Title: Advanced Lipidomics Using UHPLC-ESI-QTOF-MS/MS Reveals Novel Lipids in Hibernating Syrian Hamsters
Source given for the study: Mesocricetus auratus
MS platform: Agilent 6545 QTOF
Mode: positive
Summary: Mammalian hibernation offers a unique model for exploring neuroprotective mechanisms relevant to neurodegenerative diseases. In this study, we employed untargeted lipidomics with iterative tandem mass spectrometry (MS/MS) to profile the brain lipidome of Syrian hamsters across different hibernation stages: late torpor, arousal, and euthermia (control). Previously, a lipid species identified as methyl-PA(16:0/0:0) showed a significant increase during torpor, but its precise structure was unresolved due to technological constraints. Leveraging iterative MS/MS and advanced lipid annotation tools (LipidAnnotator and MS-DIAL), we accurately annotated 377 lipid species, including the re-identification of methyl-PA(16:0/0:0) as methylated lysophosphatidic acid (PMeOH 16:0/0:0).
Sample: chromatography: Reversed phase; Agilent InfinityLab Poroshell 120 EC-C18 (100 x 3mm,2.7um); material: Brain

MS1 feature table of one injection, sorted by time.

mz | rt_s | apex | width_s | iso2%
844.532 | 198 | 1.1e3 | 6 | -
531.401 | 198 | 6.9e2 | 6 | -
596.356 | 198 | 5.7e2 | 4 | -
850.578 | 198 | 9.0e2 | 18 | -
572.451 | 198 | 5.0e2 | 41 | -
372.312 | 198 | 4.9e2 | 4 | -
817.575 | 198 | 5.3e2 | 8 | -
587.427 | 198 | 5.2e2 | 14 | -
578.345 | 198 | 4.7e2 | 3 | -
546.400 | 198 | 4.6e2 | 4 | -
557.445 | 198 | 4.6e2 | 17 | -
636.393 | 198 | 4.5e2 | 3 | -
254.138 | 199 | 4.7e2 | 4 | -
688.452 | 199 | 4.6e2 | 4 | -
439.382 | 199 | 8.4e2 | 59 | -
537.367 | 199 | 7.0e2 | 4 | -
582.340 | 199 | 4.8e2 | 4 | -
427.303 | 199 | 6.8e2 | 5 | -
433.331 | 199 | 5.9e2 | 5 | -
822.550 | 200 | 1.0e3 | 9 | -
432.347 | 200 | 6.2e2 | 3 | -
480.309 | 200 | 5.3e2 | 3 | -
520.333 | 200 | 5.2e2 | 20 | -
872.557 | 200 | 4.5e2 | 14 | -
471.287 | 200 | 7.2e2 | 4 | -
450.357 | 200 | 4.7e2 | 3 | -
437.303 | 201 | 6.6e2 | 3 | -
236.128 | 201 | 4.9e2 | 18 | -
805.567 | 201 | 4.7e2 | 2 | -
449.302 | 201 | 1.6e3 | 3 | -
348.287 | 201 | 6.4e2 | 5 | -
722.502 | 201 | 5.9e2 | 10 | -
835.587 | 201 | 8.9e2 | 16 | -
862.541 | 201 | 8.4e2 | 28 | -
106.965 | 201 | 6.6e2 | 55 | -
718.428 | 201 | 6.6e2 | 4 | -
438.379 | 202 | 2.2e3 | 143 | -
566.381 | 202 | 1.5e3 | 4 | -
497.424 | 202 | 6.0e2 | 23 | -
637.419 | 202 | 5.4e2 | 12 | -
596.392 | 202 | 4.6e2 | 4 | -
626.402 | 203 | 5.0e2 | 4 | -
385.359 | 203 | 1.8e3 | 5 | -
295.274 | 203 | 1.4e3 | 5 | -
476.357 | 203 | 7.1e2 | 2 | -
728.448 | 203 | 6.8e2 | 3 | -
481.314 | 203 | 5.4e2 | 7 | -
834.584 | 203 | 1.5e3 | 17 | -
818.589 | 203 | 1.3e3 | 6 | 24
339.300 | 203 | 1.2e3 | 4 | -
662.410 | 203 | 6.2e2 | 10 | -
504.306 | 203 | 5.1e2 | 4 | -
228.179 | 204 | 5.3e2 | 27 | -
377.328 | 204 | 5.9e2 | 12 | -
727.600 | 205 | 8.8e2 | 3 | -
454.390 | 205 | 7.9e2 | 4 | -
331.284 | 205 | 7.1e2 | 3 | -
675.434 | 205 | 4.6e2 | 2 | -
796.532 | 205 | 4.5e2 | 4 | -
475.391 | 205 | 1.2e3 | 6 | -
661.418 | 205 | 9.3e2 | 4 | -
445.120 | 205 | 8.0e2 | 3 | -
624.413 | 205 | 7.4e2 | 4 | -
370.295 | 205 | 7.1e2 | 5 | -
360.362 | 205 | 6.1e2 | 27 | -
592.361 | 205 | 5.8e2 | 6 | -
831.553 | 205 | 4.8e2 | 13 | -
764.542 | 206 | 6.3e2 | 6 | -
860.528 | 206 | 1.1e3 | 6 | -
620.353 | 206 | 7.8e2 | 6 | -
744.479 | 206 | 5.9e2 | 3 | -
679.473 | 206 | 5.5e2 | 23 | -
570.317 | 206 | 5.4e2 | 3 | -
604.361 | 207 | 1.3e3 | 4 | -
742.465 | 207 | 1.3e3 | 4 | -
568.359 | 207 | 1.1e3 | 4 | -
588.329 | 207 | 5.1e2 | 3 | -
776.542 | 207 | 5.1e2 | 4 | -
392.327 | 207 | 1.8e3 | 5 | -
816.573 | 207 | 1.2e3 | 10 | -
700.455 | 207 | 8.8e2 | 4 | -
636.387 | 207 | 6.0e2 | 6 | -
676.380 | 207 | 4.9e2 | 3 | -
377.266 | 207 | 4.7e2 | 3 | -
618.377 | 208 | 1.3e3 | 5 | -
286.274 | 208 | 9.6e2 | 5 | -
628.356 | 208 | 6.5e2 | 3 | -
554.344 | 208 | 6.2e2 | 4 | -
716.413 | 208 | 5.6e2 | 5 | -
686.402 | 208 | 9.4e2 | 4 | -
493.399 | 208 | 8.8e2 | 4 | -
650.403 | 208 | 5.1e2 | 6 | -
344.315 | 208 | 7.8e2 | 5 | -
817.576 | 208 | 7.3e2 | 8 | -
531.400 | 209 | 2.2e3 | 4 | -
455.337 | 209 | 2.1e3 | 4 | -
620.403 | 209 | 1.7e3 | 4 | -
552.304 | 209 | 1.5e3 | 4 | -
602.343 | 209 | 1.2e3 | 4 | -
628.499 | 209 | 6.1e2 | 43 | -
